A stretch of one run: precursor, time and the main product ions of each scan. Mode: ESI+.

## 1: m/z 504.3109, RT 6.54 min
ms2 = {95.0910: 2, 103.0839: 2, 123.1218: 2, 131.0755: 11, 145.1084: 2, 160.0647: 2, 174.0955: 2, 175.1526: 2, 181.0852: 2, 189.1199: 2, 194.1113: 3, 201.1023: 8, 203.1853: 2, 209.0975: 2, 222.1531: 2, 230.1208: 4, 385.2247: 2, 431.2487: 2, 433.2863: 2, 449.2715: 2, 468.2982: 29, 468.8008: 14, 469.3031: 9, 484.3498: 2, 501.2858: 2, 501.3544: 17, 502.3618: 10, 504.3117: 100}

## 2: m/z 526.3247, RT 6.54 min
ms2 = {86.1032: 1, 89.0653: 1, 93.0777: 1, 103.0809: 2, 131.0753: 9, 142.0290: 2, 155.1093: 1, 157.1064: 1, 165.0943: 2, 174.0968: 3, 181.0886: 1, 201.1015: 2, 220.1385: 1, 222.1311: 1, 223.1347: 2, 230.1204: 3, 259.1464: 2, 288.1602: 1, 313.1776: 2, 319.1670: 1, 371.2252: 2, 427.2330: 1, 461.2769: 1, 490.3152: 32, 490.8163: 20, 491.3220: 6, 491.8157: 2, 526.3239: 100}

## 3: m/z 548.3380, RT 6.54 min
ms2 = {103.0820: 2, 131.0748: 14, 145.1101: 1, 148.0095: 1, 151.0810: 2, 184.0790: 2, 188.0761: 2, 189.1199: 2, 194.1107: 2, 201.1016: 3, 230.1242: 3, 259.1496: 1, 288.1600: 1, 364.7208: 1, 367.2213: 2, 393.2326: 2, 399.2487: 1, 421.1189: 3, 422.1238: 2, 477.2831: 2, 485.2790: 1, 503.3186: 2, 512.3264: 35, 512.8250: 18, 513.3299: 7, 545.3580: 4, 546.3596: 3, 548.3372: 100}

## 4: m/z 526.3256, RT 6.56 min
ms2 = {121.1059: 1, 131.0762: 9, 142.0312: 2, 165.0950: 4, 174.0937: 1, 194.1124: 3, 201.1018: 6, 230.1273: 2, 259.1394: 4, 261.1367: 1, 301.1557: 1, 313.2000: 1, 319.1804: 1, 327.1693: 1, 385.2249: 1, 403.2330: 1, 449.2660: 2, 490.3149: 37, 490.8148: 19, 491.3159: 6, 491.8149: 1, 509.3186: 1, 523.2596: 2, 523.3397: 1, 524.3431: 1, 526.3240: 100}

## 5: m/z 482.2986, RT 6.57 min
ms2 = {93.0768: 2, 121.1077: 2, 126.0282: 2, 131.0768: 3, 135.1217: 2, 149.0997: 7, 149.1389: 2, 165.0952: 3, 172.0845: 2, 174.1022: 2, 175.1517: 2, 189.0789: 2, 189.1298: 5, 194.1122: 3, 230.1259: 5, 283.1848: 2, 288.1588: 2, 308.2969: 15, 309.3069: 2, 397.2661: 2, 425.3430: 2, 446.2902: 19, 446.7920: 10, 447.2882: 2, 463.2822: 3, 479.2785: 3, 480.3081: 3, 482.3000: 100}

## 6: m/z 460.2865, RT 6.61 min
ms2 = {93.0757: 8, 95.0925: 16, 105.0768: 10, 109.1082: 9, 119.0927: 12, 133.1083: 7, 135.1225: 11, 145.1077: 6, 147.1233: 13, 149.1006: 56, 149.1420: 6, 151.0814: 86, 152.0827: 6, 159.1213: 11, 161.1364: 12, 165.0949: 8, 175.1178: 12, 175.1520: 6, 189.1338: 28, 189.1674: 7, 190.1330: 6, 191.1095: 28, 203.1078: 8, 205.1250: 10, 423.3241: 9, 424.2762: 15, 441.3411: 6, 460.2856: 100}

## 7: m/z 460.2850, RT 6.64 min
ms2 = {81.0758: 8, 95.0920: 7, 107.0922: 8, 119.0911: 10, 121.1069: 13, 123.1246: 7, 135.1234: 12, 137.1390: 9, 147.1207: 14, 149.1017: 100, 151.0811: 71, 161.1387: 13, 163.1516: 9, 165.0959: 14, 171.1218: 8, 175.1175: 15, 177.0956: 9, 187.1167: 7, 187.1505: 8, 189.1323: 53, 191.1116: 21, 201.1306: 8, 203.1458: 10, 203.1829: 8, 205.1277: 11, 213.1689: 8, 423.3243: 11, 460.2858: 88}

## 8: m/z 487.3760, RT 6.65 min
ms2 = {93.0765: 4, 109.1071: 3, 147.1236: 6, 149.1018: 3, 159.1209: 3, 184.0751: 3, 484.3493: 72, 485.3535: 27, 487.3756: 100}

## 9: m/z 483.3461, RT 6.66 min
ms2 = {81.0773: 1, 133.1102: 1, 149.1034: 2, 149.1373: 1, 175.1176: 1, 189.1329: 1, 308.3025: 2, 309.3066: 1, 333.2431: 1, 397.2709: 1, 411.3507: 1, 446.2984: 1, 453.2953: 1, 463.2809: 1, 465.3346: 1, 481.3307: 20, 483.3460: 100}

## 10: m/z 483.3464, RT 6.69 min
ms2 = {105.0784: 1, 107.0925: 1, 109.1061: 1, 149.0996: 1, 171.1220: 1, 189.1257: 1, 232.1550: 1, 308.2980: 1, 333.2420: 2, 446.2927: 1, 464.2906: 1, 466.3461: 1, 481.3324: 14, 483.3470: 100}

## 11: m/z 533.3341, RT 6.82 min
ms2 = {89.0666: 1, 103.0822: 3, 121.1072: 1, 131.0762: 8, 137.1036: 1, 149.1365: 1, 175.1427: 2, 201.1017: 3, 202.1306: 1, 230.1214: 2, 242.2875: 3, 291.1609: 1, 337.2121: 1, 345.1958: 1, 353.2010: 1, 355.2205: 2, 497.3237: 23, 497.8236: 17, 498.3294: 5, 504.3379: 1, 513.3124: 2, 513.3575: 1, 530.3592: 2, 531.3366: 5, 533.3339: 100}

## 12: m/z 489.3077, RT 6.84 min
ms2 = {87.0529: 2, 109.1061: 2, 117.0968: 2, 122.0334: 2, 123.1214: 2, 131.0780: 3, 143.0951: 2, 157.1012: 2, 159.1217: 4, 175.1399: 2, 189.1708: 2, 201.1116: 2, 223.1316: 2, 237.1729: 2, 317.1586: 2, 355.2217: 2, 389.2462: 2, 429.2796: 2, 453.2962: 13, 453.7961: 4, 460.3001: 2, 486.3681: 14, 487.3777: 46, 489.3074: 100}

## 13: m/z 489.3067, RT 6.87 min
ms2 = {87.0507: 2, 95.0932: 3, 121.1083: 2, 145.1064: 2, 149.1388: 3, 173.1380: 2, 317.1602: 3, 350.2432: 2, 355.2166: 2, 375.1999: 2, 433.2368: 2, 440.3281: 2, 453.2993: 6, 453.8006: 3, 486.3638: 9, 487.3760: 50, 489.3080: 100}

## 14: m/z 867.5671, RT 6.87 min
ms2 = {131.0765: 2, 795.5464: 2, 796.5526: 1, 867.5668: 100}

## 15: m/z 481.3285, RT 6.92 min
ms2 = {86.1029: 1, 95.0909: 1, 104.1136: 5, 124.0813: 4, 125.0062: 2, 145.1049: 1, 149.1007: 2, 149.1399: 1, 161.0977: 1, 165.0958: 2, 181.0311: 1, 184.0774: 5, 187.0414: 5, 224.0954: 1, 231.1454: 1, 240.1052: 2, 278.2520: 1, 293.2759: 5, 294.2825: 2, 317.2487: 11, 318.2540: 4, 355.2115: 2, 356.1527: 1, 445.2808: 1, 448.2916: 1, 449.2869: 1, 479.3120: 4, 481.3302: 100}

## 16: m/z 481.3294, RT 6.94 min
ms2 = {104.1151: 2, 109.1059: 1, 119.0911: 1, 124.0819: 2, 125.0041: 1, 125.0856: 1, 145.1070: 1, 147.1205: 1, 149.0998: 1, 165.0947: 2, 175.1541: 1, 181.0282: 1, 184.0768: 2, 187.0409: 4, 224.0937: 2, 225.1023: 1, 278.2572: 1, 293.2766: 4, 294.2794: 1, 317.2480: 9, 318.2528: 2, 343.2212: 1, 355.2214: 1, 433.2428: 1, 448.2889: 2, 479.3009: 2, 481.3298: 100}

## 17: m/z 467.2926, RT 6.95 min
ms2 = {81.0753: 3, 107.0891: 4, 145.1082: 4, 149.1021: 19, 150.1060: 3, 175.1163: 4, 189.1322: 9, 203.1467: 3, 239.1451: 3, 287.1559: 3, 292.3099: 4, 389.2192: 4, 411.3633: 3, 427.2859: 4, 438.2824: 3, 465.2977: 19, 465.3589: 3, 467.2939: 100}

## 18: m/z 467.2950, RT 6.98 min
ms2 = {107.0916: 6, 145.1071: 9, 149.1011: 30, 150.1028: 8, 175.1160: 9, 189.1341: 28, 191.1076: 5, 201.1711: 6, 203.1480: 6, 226.1489: 6, 411.3675: 10, 427.2883: 14, 438.2873: 5, 465.3000: 26, 467.2939: 100}

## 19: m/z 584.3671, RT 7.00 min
ms2 = {103.0819: 3, 117.0968: 2, 131.0764: 8, 133.0918: 1, 146.0663: 1, 149.1360: 1, 172.0806: 1, 194.1118: 1, 201.0995: 2, 223.1325: 1, 230.1212: 2, 255.1637: 1, 259.1434: 2, 288.1657: 2, 369.3608: 1, 429.2710: 1, 517.3280: 1, 519.3416: 1, 537.3452: 1, 548.3578: 28, 548.8577: 18, 549.3611: 9, 549.8556: 3, 551.3427: 1, 559.3354: 1, 581.3321: 1, 581.4369: 1, 584.3668: 100}

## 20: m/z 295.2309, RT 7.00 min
ms2 = {81.0398: 6, 81.0777: 12, 83.0560: 7, 83.0951: 4, 84.9662: 4, 93.0773: 6, 95.0910: 15, 96.0522: 6, 105.0762: 5, 107.0905: 10, 109.1067: 9, 110.0657: 30, 121.1049: 6, 147.1221: 4, 151.1185: 12, 161.1358: 5, 165.1334: 9, 179.1464: 5, 235.1451: 4, 250.2563: 12, 277.2222: 6, 278.2522: 100, 279.2566: 23}

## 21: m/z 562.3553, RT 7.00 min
ms2 = {95.0949: 1, 103.0825: 3, 117.0977: 2, 131.0777: 10, 133.0948: 2, 146.0671: 2, 161.1398: 2, 175.0882: 1, 181.0864: 1, 189.1197: 1, 201.1002: 3, 230.1234: 3, 253.2182: 1, 259.1427: 3, 288.1588: 1, 327.1819: 1, 386.3607: 1, 403.2287: 1, 491.3041: 1, 509.3092: 1, 526.2537: 1, 526.3439: 34, 526.8445: 21, 527.3452: 7, 527.8521: 2, 559.3295: 2, 560.3079: 1, 562.3533: 100}

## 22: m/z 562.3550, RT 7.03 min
ms2 = {103.0813: 2, 107.0895: 1, 109.1075: 1, 115.0830: 1, 117.1015: 1, 131.0763: 9, 132.0811: 1, 149.1379: 1, 175.1324: 1, 181.0837: 1, 189.1182: 2, 201.1003: 2, 223.1356: 1, 230.1224: 2, 259.1416: 2, 327.1956: 1, 429.2975: 1, 443.2643: 1, 526.3412: 19, 526.8447: 13, 527.3480: 5, 527.8498: 2, 533.3483: 1, 533.8528: 1, 541.3132: 1, 559.3337: 2, 560.3360: 1, 562.3540: 100}

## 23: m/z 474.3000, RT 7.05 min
ms2 = {107.0931: 2, 131.0767: 8, 133.1070: 5, 135.1207: 3, 139.0290: 6, 145.1042: 2, 147.1222: 5, 149.1023: 6, 149.1385: 3, 151.0797: 4, 161.1395: 3, 165.0947: 5, 175.1165: 2, 180.0791: 3, 194.1117: 3, 201.0126: 6, 201.1011: 3, 205.1270: 3, 223.1329: 4, 230.1172: 5, 259.1487: 3, 359.2121: 3, 426.2958: 3, 438.2917: 38, 438.7934: 20, 439.3003: 6, 471.3165: 3, 474.3002: 100}

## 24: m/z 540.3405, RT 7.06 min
ms2 = {107.0905: 1, 117.0992: 1, 131.0770: 4, 147.1238: 1, 175.1369: 1, 201.1009: 1, 209.0969: 1, 230.1227: 1, 242.2890: 1, 303.1419: 1, 313.1989: 1, 361.1836: 1, 419.2360: 1, 504.3294: 10, 504.8290: 5, 505.3291: 3, 505.8322: 1, 511.3440: 1, 511.8434: 2, 524.1202: 1, 538.2821: 1, 538.3412: 1, 540.3402: 100}

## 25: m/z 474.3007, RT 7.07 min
ms2 = {95.0921: 2, 105.0782: 2, 109.1051: 2, 121.1041: 3, 131.0739: 3, 135.1199: 2, 149.1036: 2, 153.0721: 2, 160.0625: 2, 165.0966: 6, 181.0878: 2, 185.1359: 2, 194.1107: 2, 201.1008: 5, 202.0181: 2, 214.1245: 2, 230.1206: 6, 259.1436: 3, 261.1609: 2, 288.1634: 2, 299.1574: 4, 438.2916: 32, 438.7915: 22, 439.2927: 6, 439.7857: 2, 451.2781: 2, 474.3010: 100}

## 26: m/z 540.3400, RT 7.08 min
ms2 = {103.0467: 1, 117.0968: 2, 131.0762: 2, 175.1352: 1, 230.1226: 1, 233.1786: 1, 242.2880: 1, 255.1560: 1, 259.1358: 1, 303.1476: 1, 361.1830: 1, 389.2540: 1, 419.2271: 1, 475.3047: 1, 477.2672: 2, 504.3288: 7, 504.8345: 5, 505.3411: 2, 505.8402: 1, 511.3358: 3, 511.8311: 2, 535.3145: 1, 538.3505: 1, 540.3406: 100}

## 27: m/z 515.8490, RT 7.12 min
ms2 = {103.0451: 56, 115.0801: 44, 117.0957: 97, 131.0771: 60, 175.1391: 32, 317.1589: 45, 375.2038: 87, 433.2389: 60, 471.2808: 32, 482.3180: 53, 489.3285: 97, 489.8103: 39, 491.3008: 49, 513.3330: 81, 514.2576: 100}

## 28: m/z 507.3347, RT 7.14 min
ms2 = {103.0454: 13, 117.0987: 5, 131.0791: 6, 438.2918: 5, 449.2809: 5, 458.3428: 5, 459.3188: 8, 469.3008: 8, 477.3195: 12, 487.3186: 10, 488.3136: 8, 491.2852: 11, 492.2968: 6, 504.3073: 19, 504.8016: 9, 505.2259: 5, 505.3201: 100}

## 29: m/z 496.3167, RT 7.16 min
ms2 = {116.0786: 3, 117.0961: 2, 155.0165: 4, 223.1116: 2, 331.1704: 2, 389.2205: 5, 460.3059: 4, 467.3091: 4, 467.8127: 2, 468.3175: 1, 477.3381: 2, 493.3096: 2, 494.3528: 2, 496.3139: 100}

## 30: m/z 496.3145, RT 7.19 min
ms2 = {116.0761: 2, 117.0964: 2, 124.0421: 2, 155.0166: 2, 161.1371: 2, 171.1227: 2, 191.1094: 2, 305.2440: 2, 447.2561: 2, 448.2811: 1, 460.8086: 2, 467.3102: 6, 467.8157: 4, 491.3070: 2, 493.3340: 2, 494.3395: 2, 496.3132: 100}

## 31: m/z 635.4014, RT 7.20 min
ms2 = {103.0818: 3, 117.0955: 1, 131.0753: 15, 132.0817: 1, 175.1336: 1, 189.1174: 1, 222.1439: 1, 259.1411: 2, 327.1753: 1, 339.2211: 4, 353.2068: 3, 357.2347: 7, 375.2425: 6, 385.2279: 2, 599.3892: 19, 599.8932: 22, 600.3922: 5, 632.3841: 2, 632.4344: 2, 633.3624: 1, 633.4304: 3, 635.3988: 100}

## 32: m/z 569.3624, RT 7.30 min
ms2 = {103.0449: 1, 117.0968: 3, 131.0750: 1, 165.0954: 2, 175.1374: 1, 201.1002: 1, 233.1794: 1, 243.2903: 1, 303.1448: 1, 313.2053: 1, 331.2094: 1, 361.1841: 2, 419.2348: 1, 477.2733: 1, 505.3379: 1, 533.3495: 4, 533.8510: 2, 535.3078: 1, 540.3549: 2, 540.8605: 1, 541.3557: 1, 569.3608: 100}

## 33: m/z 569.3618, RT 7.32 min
ms2 = {87.0519: 1, 99.0858: 1, 103.0456: 1, 117.0972: 2, 142.9476: 1, 165.0950: 2, 175.1377: 2, 313.1997: 1, 331.2161: 1, 361.1855: 2, 419.2247: 1, 477.2689: 1, 533.3477: 2, 533.8508: 2, 534.3607: 1, 534.8649: 1, 535.3129: 1, 540.3577: 3, 540.8659: 1, 569.3613: 100}

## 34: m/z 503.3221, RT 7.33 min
ms2 = {117.0943: 2, 131.0758: 5, 174.0995: 2, 181.0852: 1, 230.1198: 2, 288.1614: 2, 313.2030: 2, 345.1922: 2, 389.2529: 2, 447.2973: 2, 467.3101: 49, 467.8134: 23, 468.3168: 9, 468.8138: 3, 500.3230: 1, 500.3813: 1, 501.2563: 1, 501.3588: 6, 503.3213: 100}

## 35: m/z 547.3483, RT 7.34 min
ms2 = {99.0866: 1, 103.0456: 1, 115.0829: 1, 117.0971: 1, 131.0759: 1, 161.0890: 1, 175.1365: 2, 233.1787: 1, 236.0786: 1, 313.2037: 1, 317.1625: 1, 371.2430: 1, 375.2063: 2, 433.2413: 1, 487.2791: 1, 491.2858: 2, 505.3227: 2, 511.3398: 2, 511.8387: 1, 512.3373: 1, 518.3509: 2, 518.8489: 1, 519.3375: 1, 523.3317: 2, 545.3364: 1, 547.3478: 100}

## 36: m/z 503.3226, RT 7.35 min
ms2 = {103.0823: 2, 105.0757: 2, 117.0961: 2, 122.0333: 2, 131.0757: 10, 171.1219: 1, 174.0941: 1, 223.1351: 2, 230.1195: 2, 259.1410: 1, 294.2854: 1, 327.1831: 2, 433.2015: 1, 467.3129: 44, 467.8126: 28, 468.2159: 1, 468.3157: 7, 468.8121: 2, 477.3257: 2, 478.3397: 1, 500.3842: 3, 501.2782: 2, 501.3549: 8, 503.3213: 100}

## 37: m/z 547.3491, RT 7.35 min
ms2 = {81.0381: 1, 108.0933: 1, 117.0963: 2, 131.0735: 1, 157.1267: 1, 161.0874: 1, 175.1383: 2, 184.0801: 2, 216.1067: 1, 313.2020: 1, 317.1546: 1, 375.2025: 2, 376.2031: 1, 389.2503: 1, 433.2452: 2, 487.2845: 1, 491.2818: 1, 505.3230: 2, 511.3396: 3, 511.8361: 1, 512.3284: 1, 518.3497: 3, 518.8456: 1, 523.3315: 2, 524.3377: 1, 545.3118: 1, 545.3721: 2, 547.3485: 100}

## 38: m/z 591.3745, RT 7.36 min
ms2 = {117.0985: 2, 131.0753: 1, 135.1186: 1, 157.1059: 1, 161.1365: 1, 279.2312: 1, 289.1296: 1, 332.2174: 1, 347.1666: 1, 462.2781: 1, 463.2487: 1, 521.2800: 1, 555.3228: 2, 555.3643: 5, 555.8682: 4, 556.3733: 2, 562.3716: 3, 562.8739: 2, 579.3423: 1, 588.3881: 1, 589.4101: 4, 591.3741: 100}

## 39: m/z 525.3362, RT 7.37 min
ms2 = {86.1051: 2, 87.0512: 1, 99.0890: 1, 104.1140: 3, 117.0956: 2, 131.0744: 1, 133.0947: 1, 175.1379: 1, 184.0791: 19, 201.1011: 2, 331.2133: 1, 389.2195: 3, 389.2604: 1, 429.2827: 1, 447.2613: 2, 455.3319: 2, 483.2682: 1, 489.3249: 3, 496.3282: 4, 496.8305: 2, 497.3343: 2, 523.3488: 1, 525.3349: 100}

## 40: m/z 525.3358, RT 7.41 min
ms2 = {104.1149: 1, 131.0797: 1, 184.0779: 10, 194.1104: 1, 223.1127: 1, 281.1543: 1, 313.2074: 1, 331.2123: 1, 341.3096: 1, 389.2161: 2, 447.2561: 2, 455.3449: 1, 487.3328: 1, 489.3204: 2, 489.8215: 1, 496.3340: 6, 496.8344: 3, 497.3318: 1, 505.3007: 1, 525.3342: 100}

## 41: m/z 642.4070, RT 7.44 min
ms2 = {103.0806: 2, 117.0972: 3, 131.0764: 11, 165.0965: 24, 166.1010: 2, 175.1362: 3, 189.1183: 1, 199.0250: 1, 230.1242: 1, 241.0386: 2, 259.1398: 2, 321.2404: 4, 339.2193: 1, 343.2255: 4, 345.2410: 1, 346.2753: 6, 347.2726: 1, 357.2315: 1, 429.3783: 3, 469.3689: 29, 470.3735: 8, 606.3939: 15, 606.9016: 11, 607.3998: 5, 609.3924: 1, 639.4192: 1, 640.4180: 1, 642.4083: 100}

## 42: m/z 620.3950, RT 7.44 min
ms2 = {99.0879: 2, 103.0824: 3, 117.0973: 1, 131.0759: 12, 133.0924: 2, 165.0922: 2, 175.1396: 1, 230.1227: 2, 259.1404: 2, 277.2191: 1, 321.2430: 5, 322.2424: 2, 327.1783: 2, 371.2093: 2, 385.2263: 1, 443.2678: 1, 584.3873: 20, 584.8870: 15, 585.3893: 6, 616.8643: 2, 617.0571: 1, 617.3895: 1, 617.4534: 1, 618.4123: 1, 620.3948: 100}

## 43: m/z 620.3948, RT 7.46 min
ms2 = {95.0926: 1, 103.0816: 2, 109.1081: 1, 117.0974: 4, 131.0759: 9, 132.0805: 1, 175.1388: 1, 189.1164: 2, 230.1202: 2, 233.1757: 1, 255.1572: 1, 321.2472: 4, 327.1856: 1, 353.2062: 2, 371.2120: 2, 521.2936: 1, 584.3868: 19, 584.8878: 11, 585.3878: 5, 585.8889: 3, 591.3817: 1, 591.9020: 1, 617.4366: 2, 618.4034: 1, 618.4429: 2, 620.3940: 100}

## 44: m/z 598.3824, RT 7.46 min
ms2 = {99.0873: 1, 103.0812: 3, 117.0982: 2, 131.0753: 10, 132.0791: 2, 189.1126: 1, 201.1027: 2, 259.1369: 1, 279.2350: 3, 288.1616: 1, 299.2580: 1, 538.0173: 1, 562.2897: 1, 562.3701: 18, 562.8718: 14, 563.3746: 6, 563.8729: 2, 569.3893: 1, 595.3488: 1, 598.3828: 100}

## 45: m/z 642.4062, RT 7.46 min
ms2 = {95.0932: 1, 99.0893: 1, 103.0449: 1, 115.0821: 1, 117.0975: 3, 131.0766: 5, 151.1176: 1, 155.1148: 1, 165.0959: 11, 175.1372: 4, 199.0284: 2, 213.9785: 1, 233.1783: 1, 259.1401: 1, 321.2467: 1, 346.2744: 4, 371.2337: 1, 469.3702: 17, 470.3701: 6, 539.2716: 1, 606.3975: 7, 606.8975: 6, 607.3984: 2, 613.4020: 1, 613.9138: 2, 639.4127: 2, 640.3732: 1, 642.4086: 100}

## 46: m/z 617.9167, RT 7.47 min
ms2 = {103.0469: 6, 103.0817: 9, 117.0979: 18, 131.0764: 50, 175.1382: 8, 230.1232: 7, 279.2321: 6, 305.1973: 5, 321.2446: 8, 405.2163: 5, 540.0090: 6, 584.3860: 100, 584.8826: 44, 585.3870: 6, 591.3969: 7, 591.8920: 6, 614.3940: 6, 614.9047: 6, 615.2896: 5, 615.3901: 14, 616.3627: 6}

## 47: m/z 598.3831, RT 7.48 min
ms2 = {81.0404: 1, 103.0847: 1, 115.0826: 1, 117.0963: 3, 131.0748: 4, 157.1266: 1, 175.1377: 2, 233.1723: 1, 259.1406: 1, 279.2412: 1, 303.1440: 1, 313.1992: 1, 361.1888: 1, 429.2875: 1, 477.2736: 1, 562.3696: 9, 562.8731: 8, 563.3727: 3, 569.3801: 2, 569.8770: 2, 596.3894: 1, 596.8810: 1, 598.3815: 100}

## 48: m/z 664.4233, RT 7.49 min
ms2 = {99.0877: 1, 103.0444: 2, 115.0813: 2, 117.0980: 4, 131.0751: 2, 148.0109: 1, 175.1387: 4, 177.1147: 1, 233.1797: 2, 313.2025: 2, 319.1489: 1, 389.2480: 2, 435.2266: 2, 493.2660: 2, 545.3665: 1, 551.3123: 2, 609.3614: 1, 625.4474: 2, 628.4020: 3, 628.9007: 3, 635.4182: 2, 635.9166: 2, 643.4099: 1, 661.3735: 1, 661.4522: 3, 662.3768: 1, 662.4683: 2, 664.4212: 100}

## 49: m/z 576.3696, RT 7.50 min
ms2 = {99.0871: 2, 103.0452: 1, 103.0826: 1, 108.0924: 1, 115.0816: 2, 117.0969: 3, 131.0758: 6, 132.0772: 1, 255.1568: 1, 259.1410: 2, 540.2756: 1, 540.3593: 14, 540.8585: 6, 541.3619: 4, 541.8643: 2, 547.3702: 2, 547.8700: 1, 573.3425: 2, 573.3774: 2, 574.3735: 1, 576.3691: 100}

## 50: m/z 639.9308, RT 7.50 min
ms2 = {59.0602: 17, 87.0525: 16, 103.0413: 21, 117.0971: 77, 131.0777: 38, 157.1082: 29, 157.1300: 14, 165.0972: 94, 175.1373: 65, 193.1167: 14, 233.1789: 20, 255.1580: 21, 391.2034: 25, 469.3655: 18, 507.2755: 23, 565.3187: 28, 606.3984: 100, 606.8583: 14, 606.9098: 24, 607.3685: 15, 607.8978: 16, 613.4132: 22, 613.9169: 21, 623.3647: 22, 636.4178: 81, 636.9197: 42, 637.4034: 28, 638.3719: 20}

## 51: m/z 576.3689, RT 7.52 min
ms2 = {79.0725: 1, 87.0554: 1, 103.0439: 1, 115.0825: 1, 117.0962: 2, 131.0766: 1, 157.1068: 1, 175.1377: 1, 193.1249: 1, 233.1794: 1, 317.1595: 1, 357.2510: 1, 375.2033: 1, 389.2498: 1, 433.2416: 1, 491.2834: 1, 540.3604: 7, 540.8571: 5, 541.3542: 3, 547.3666: 3, 547.8619: 1, 549.3293: 1, 573.3569: 1, 576.3680: 100}

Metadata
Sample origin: Mus musculus
Mass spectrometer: impact
Study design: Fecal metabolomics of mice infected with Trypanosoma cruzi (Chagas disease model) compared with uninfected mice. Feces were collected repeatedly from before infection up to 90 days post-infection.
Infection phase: post
Method: LC-MS C18 positive ESI, maXis Impact
Treatment: Trypanosoma cruzi infection (CL+Luc)
Time: day 7 post-infection
Health: Chagas disease (infected)
Latitude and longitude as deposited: 32.84 N, 117.26 W
Material: feces
Extract: 50% methanol
